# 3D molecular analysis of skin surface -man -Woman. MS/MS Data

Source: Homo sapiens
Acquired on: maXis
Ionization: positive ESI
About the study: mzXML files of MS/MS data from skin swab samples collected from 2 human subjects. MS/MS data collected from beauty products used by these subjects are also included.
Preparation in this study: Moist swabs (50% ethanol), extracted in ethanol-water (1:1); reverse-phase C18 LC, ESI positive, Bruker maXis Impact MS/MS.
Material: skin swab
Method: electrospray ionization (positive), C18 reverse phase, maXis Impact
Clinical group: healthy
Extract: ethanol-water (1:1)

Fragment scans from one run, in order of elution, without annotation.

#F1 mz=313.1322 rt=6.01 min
M/Z	Rel. Int.
245.993	100
156.082	88
311.161	84
209.116	83
116.016	76
255.951	72
215.123	69
193.048	66
297.143	64
84.912	62
107.051	62
255.229	60
130.100	59
277.212	57

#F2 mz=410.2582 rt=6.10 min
M/Z	Rel. Int.
256.789	100
370.179	90
133.109	86
351.134	86
371.173	86
403.307	86
325.122	82
269.115	78
351.246	76
295.256	74
299.125	74
350.143	74
371.336	67
252.199	65

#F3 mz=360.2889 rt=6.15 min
M/Z	Rel. Int.
358.148	100
342.336	62
357.254	62
250.083	60
319.229	60
196.007	58
314.179	56
132.988	53
332.244	51
245.073	50
358.330	50
301.961	47
333.031	47
285.204	44

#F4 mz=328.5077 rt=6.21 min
M/Z	Rel. Int.
326.199	100
283.929	86
293.191	80
303.284	80
283.711	77
326.167	75
271.176	73
194.780	70
304.289	70
317.077	70
115.045	68
185.135	66
285.286	66
289.147	66

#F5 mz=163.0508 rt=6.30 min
M/Z	Rel. Int.
105.037	100
161.110	74
107.049	35
144.989	35
147.089	33
123.115	32
125.985	31
119.080	30
142.981	28
160.116	27
128.993	21

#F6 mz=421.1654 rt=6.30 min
M/Z	Rel. Int.
341.269	100
419.187	99
321.148	61
419.313	55
290.957	52
386.029	51
408.383	51
363.040	47
191.820	43
342.272	41
230.025	39
418.246	39
418.214	28
360.859	7

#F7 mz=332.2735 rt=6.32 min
M/Z	Rel. Int.
240.270	100
200.831	75
264.105	71
330.200	71
91.058	70
289.167	70
241.285	68
215.983	64
294.316	58
289.028	57
289.898	53
330.341	53
239.233	49
168.941	46

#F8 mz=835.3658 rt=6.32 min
M/Z	Rel. Int.
833.468	100
421.222	82
827.273	71
570.174	63
748.135	63
813.151	63
557.140	60
814.973	56
645.436	55
725.422	55
489.196	54
586.074	53
665.222	53
833.627	53

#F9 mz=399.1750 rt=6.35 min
M/Z	Rel. Int.
319.281	100
151.098	54
283.265	39
326.268	31
379.701	27
390.220	25
129.054	22
274.061	22
284.254	22
245.154	21
399.173	21
257.233	20
183.887	19
380.237	19

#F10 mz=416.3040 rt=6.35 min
M/Z	Rel. Int.
297.281	100
414.362	48
309.330	24
298.284	22
317.748	21
399.329	21
398.062	21
214.812	18
413.312	18
319.296	17
238.228	17
414.280	17
341.128	16
299.294	16

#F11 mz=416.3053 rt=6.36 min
M/Z	Rel. Int.
297.282	100
414.359	75
298.279	51
348.228	32
282.074	27
387.664	27
275.093	26
118.089	26
249.237	26
349.261	26
222.972	24
375.286	22
273.126	21
414.316	21

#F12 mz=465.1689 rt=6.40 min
M/Z	Rel. Int.
385.293	100
386.296	39
365.139	21
463.303	20
385.344	18
140.067	18
241.986	17
319.278	17
197.098	16
442.187	16
148.831	16
387.292	16
131.012	15
195.161	15

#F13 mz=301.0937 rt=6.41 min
M/Z	Rel. Int.
257.249	100
133.093	85
258.258	82
245.095	80
254.857	50
263.229	48

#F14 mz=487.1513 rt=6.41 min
M/Z	Rel. Int.
442.206	100
424.195	94
383.164	85
428.363	80
365.205	69
431.081	58
366.167	57
425.182	56
400.300	55
328.107	54
449.246	54
356.149	53
401.166	53
406.172	53

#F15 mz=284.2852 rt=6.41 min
M/Z	Rel. Int.
281.880	100
215.051	86
279.005	82
109.105	79
246.193	77
264.263	75
157.807	70
188.169	70
267.225	70
187.177	67
247.872	65
276.329	61
233.266	33

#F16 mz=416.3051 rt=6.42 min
M/Z	Rel. Int.
297.277	100
414.360	80
136.924	71
313.079	66
369.170	62
97.110	57
310.097	55
333.132	55
95.089	53
382.303	53
310.693	51
339.157	51
365.147	48
374.184	48

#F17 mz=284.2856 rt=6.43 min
M/Z	Rel. Int.
146.149	100
177.096	89
194.833	82
166.090	80
145.104	72
135.121	70
131.108	67
202.184	64
110.105	61
111.120	61
163.148	61
98.026	59
169.119	52
281.787	49

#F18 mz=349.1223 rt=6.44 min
M/Z	Rel. Int.
307.261	100
160.138	64
331.294	54
188.929	49
141.086	48
308.260	44
326.124	43
342.702	43
199.050	41
288.102	41
275.998	40
347.169	40
183.019	30
203.176	27

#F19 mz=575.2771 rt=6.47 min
M/Z	Rel. Int.
301.141	100
572.981	66
563.693	52
487.666	51
253.151	44
363.222	43
459.921	43
496.814	43
535.107	43
469.810	42
504.276	41
573.347	40
541.354	39
429.323	38

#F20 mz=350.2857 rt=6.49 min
M/Z	Rel. Int.
289.117	100
197.096	95
267.167	87
276.124	85
160.135	80
348.240	80
228.227	76
177.123	75
287.164	75
218.169	69
132.067	67
348.162	65
291.195	53
222.901	47

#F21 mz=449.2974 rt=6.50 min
M/Z	Rel. Int.
284.201	100
410.659	91
283.155	87
319.755	78
423.214	76
123.118	72
100.945	70
221.146	70
291.201	70
240.982	69
324.337	64
447.228	64
257.252	63
343.694	63

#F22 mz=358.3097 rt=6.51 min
M/Z	Rel. Int.
264.238	100
267.271	90
199.151	86
245.176	83
299.209	83
133.907	72
239.067	71
135.006	67
283.259	66
239.911	57
317.184	57
325.327	57
356.287	57
221.187	48

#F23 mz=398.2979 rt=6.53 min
M/Z	Rel. Int.
309.278	100
326.703	97
230.252	88
365.041	88
330.241	85
332.952	83
310.276	79
356.687	78
358.165	78
98.109	76
341.212	74
354.694	74
381.009	69
380.252	66

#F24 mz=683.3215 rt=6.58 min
M/Z	Rel. Int.
419.236	100
667.133	93
669.767	89
681.446	85
177.113	83
597.322	83
238.892	78
681.202	76
681.810	76
412.006	72
606.458	72
135.006	71
598.345	69
629.365	69

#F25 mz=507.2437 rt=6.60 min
M/Z	Rel. Int.
495.285	100
491.188	72
311.297	67
81.001	65
324.377	59
277.173	56
422.211	54
367.219	52
432.190	52
505.344	51
404.244	49
409.301	48
504.338	48
505.130	48

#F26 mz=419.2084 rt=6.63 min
M/Z	Rel. Int.
417.364	100
416.377	61
284.263	55
324.939	41
244.890	40
380.248	39
331.668	39
97.067	38
248.258	37
341.205	37
360.991	36
329.182	35
297.291	34
349.176	34

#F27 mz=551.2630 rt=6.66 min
M/Z	Rel. Int.
271.189	100
529.995	86
452.262	81
173.078	77
548.362	77
112.055	75
299.187	75
319.239	70
414.198	66
406.198	64
423.025	62
492.167	62
199.089	61
534.283	61

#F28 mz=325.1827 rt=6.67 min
M/Z	Rel. Int.
285.275	100
127.146	48
233.922	44
285.312	41
163.153	37
286.287	37
265.137	33
267.271	32
303.297	24
320.980	23
242.045	22
285.127	20
192.943	15

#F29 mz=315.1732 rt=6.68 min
M/Z	Rel. Int.
313.209	100
153.914	75
270.161	71
168.984	66
248.126	65
196.969	61
105.038	60
198.237	58
275.892	55
254.905	48
315.173	47
249.121	40

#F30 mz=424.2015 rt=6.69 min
M/Z	Rel. Int.
421.222	100
324.332	98
413.785	95
307.167	85
340.205	84
287.896	81
323.223	77
385.178	73
418.193	73
300.262	71
421.761	71
294.159	69
304.967	68
354.869	58
